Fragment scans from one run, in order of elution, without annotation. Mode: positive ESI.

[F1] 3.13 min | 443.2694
>50%: 323.2279 443.2635
20-50%: 383.2535
5-20%: 309.2090 383.2743
<5%: 383.2833

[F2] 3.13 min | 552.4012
>50%: 552.4041
5-20%: 184.0720 100.1164
<5%: 367.2721 100.1070

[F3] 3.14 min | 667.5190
>50%: 667.5164
20-50%: 309.2099
5-20%: 607.4951 323.2252 383.2421

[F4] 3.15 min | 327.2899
>50%: 327.2927
20-50%: 98.9837 250.9996 174.9932
5-20%: 153.0749
<5%: 109.0983 215.0350 152.0651 95.0858 251.0440 215.0271 80.9784 233.0466 77.0375 71.0901 57.0773 228.0927 155.0844 146.9145 233.0375 85.1018

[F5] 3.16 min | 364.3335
>50%: 329.2967 347.3030
20-50%: 323.2274 364.3370 253.2520 347.3213 255.2626
5-20%: 254.2535 95.0844
<5%: 72.0954 123.1180 269.9752

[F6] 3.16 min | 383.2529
>50%: 323.2253
20-50%: 383.2563
<5%: 309.2249

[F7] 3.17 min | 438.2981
>50%: 421.2732 169.0253
20-50%: 438.2969
5-20%: 112.9993

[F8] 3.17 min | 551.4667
>50%: 551.4599
20-50%: 435.2204 533.4662
5-20%: 279.2291 184.0828 491.2480

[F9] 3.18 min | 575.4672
>50%: 575.4662
20-50%: 558.4547
5-20%: 557.4392 516.3167 516.3059 247.2545

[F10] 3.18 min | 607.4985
>50%: 607.4962 323.2238
5-20%: 547.3069
<5%: 323.2526 547.2739

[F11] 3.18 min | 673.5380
>50%: 329.2438 673.5342
5-20%: 367.2780 389.2647 613.5154
<5%: 593.1966 317.1830 613.3774 613.4777

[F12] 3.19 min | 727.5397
>50%: 667.5182
5-20%: 309.2126 443.2688 727.5379 323.2253 607.4915 383.2489
<5%: 667.4495 685.5437

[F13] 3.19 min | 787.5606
>50%: 443.2629 787.5700
20-50%: 727.5391
5-20%: 503.2043 635.4872 383.2441 653.5150 653.4930 367.2797 309.2048
<5%: 184.0700 401.2691 443.2217 309.2170 475.2709 727.5162

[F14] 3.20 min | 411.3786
>50%: 351.3077
5-20%: 329.2422
<5%: 393.2711 411.3734 323.2316 333.2916 277.2766 351.0601 281.2563

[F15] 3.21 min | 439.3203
>50%: 422.2794
20-50%: 169.0263 338.2094
5-20%: 112.9991 421.2615 170.0265 338.1901
<5%: 422.3398 113.0076

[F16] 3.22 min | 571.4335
>50%: 553.2091 511.1800 413.2686 511.2245 319.2304 445.2094
20-50%: 527.2524 527.2342 511.3076 413.2509
5-20%: 536.4620 429.9839

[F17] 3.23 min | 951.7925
>50%: 667.5204
20-50%: 951.7898
5-20%: 891.5990 309.2006 891.6496
<5%: 383.2531

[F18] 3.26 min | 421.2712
>50%: 421.2671
20-50%: 169.0263
5-20%: 256.9972 338.9798 256.9719 338.9665 112.9989 301.0012 314.0117 361.0176 198.9571
<5%: 301.0574 300.9229 326.0393 361.0437 257.0164 336.1844 316.8895 300.9808 196.9517 154.9379

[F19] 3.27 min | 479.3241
>50%: 479.3264
20-50%: 88.1137
5-20%: 59.0630 89.1157
<5%: 443.2864

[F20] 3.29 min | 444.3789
>50%: 444.3829 427.3058
20-50%: 315.1792
5-20%: 59.0628 323.2309 321.2358 399.2213
<5%: 324.2240 277.2266 59.0693 233.1933 121.0710 427.3891 324.2347 227.1272 149.0943 89.0603

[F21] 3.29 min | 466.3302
>50%: 466.3287
5-20%: 209.0328 365.2349 431.0882
<5%: 345.9787

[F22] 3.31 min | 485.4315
>50%: 485.4376 100.1130 444.2587 425.2195
20-50%: 450.3708
5-20%: 59.0636
<5%: 88.1105

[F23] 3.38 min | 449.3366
>50%: 449.3380
20-50%: 59.0631
<5%: 389.0222 389.2448 279.2479 388.9872 386.9772 238.9477 366.1890 327.9221

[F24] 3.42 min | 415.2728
>50%: 415.2726
5-20%: 88.1149 354.9539 256.9668
<5%: 294.9548 250.9233 89.1177 89.1117 292.8955 89.1233

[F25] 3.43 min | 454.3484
>50%: 413.2667
20-50%: 437.3565 419.3427
5-20%: 313.2688 211.1311 454.3521
<5%: 100.1127 88.1149 301.1561

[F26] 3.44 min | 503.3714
>50%: 503.3778
<5%: 323.2142

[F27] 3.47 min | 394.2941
>50%: 151.0281 150.0253 229.9292
20-50%: 149.0193 152.0365 100.1132 377.2621
5-20%: 88.1151 169.0375 195.1341 150.0315 122.0356 271.9766 289.9462
<5%: 152.0257

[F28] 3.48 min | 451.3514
>50%: 451.3467
5-20%: 59.0625 434.3860
<5%: 346.9882

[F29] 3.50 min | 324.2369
>50%: 324.2362
5-20%: 112.0796 223.1108 146.0623 186.0983
<5%: 69.0721 181.0556 263.9886 83.0840

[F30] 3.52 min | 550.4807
>50%: 490.2528 533.4499
20-50%: 318.1131 317.1050 490.2848
5-20%: 204.9785 515.4564 497.4316 414.2596 497.4615 221.0897 88.1131 266.0082 515.3411 453.3687
<5%: 350.1836

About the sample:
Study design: Study of how chronic exercise training and an acute exercise session affect metabolic risk factors and adipose tissue in overweight adults. Adipose tissue was sampled before and one hour after a 1 h exercise session. Pooled plasma, lipid standards and experiment pools serve as controls.
Run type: pooled QC
Method: QTOF positive mode
Title: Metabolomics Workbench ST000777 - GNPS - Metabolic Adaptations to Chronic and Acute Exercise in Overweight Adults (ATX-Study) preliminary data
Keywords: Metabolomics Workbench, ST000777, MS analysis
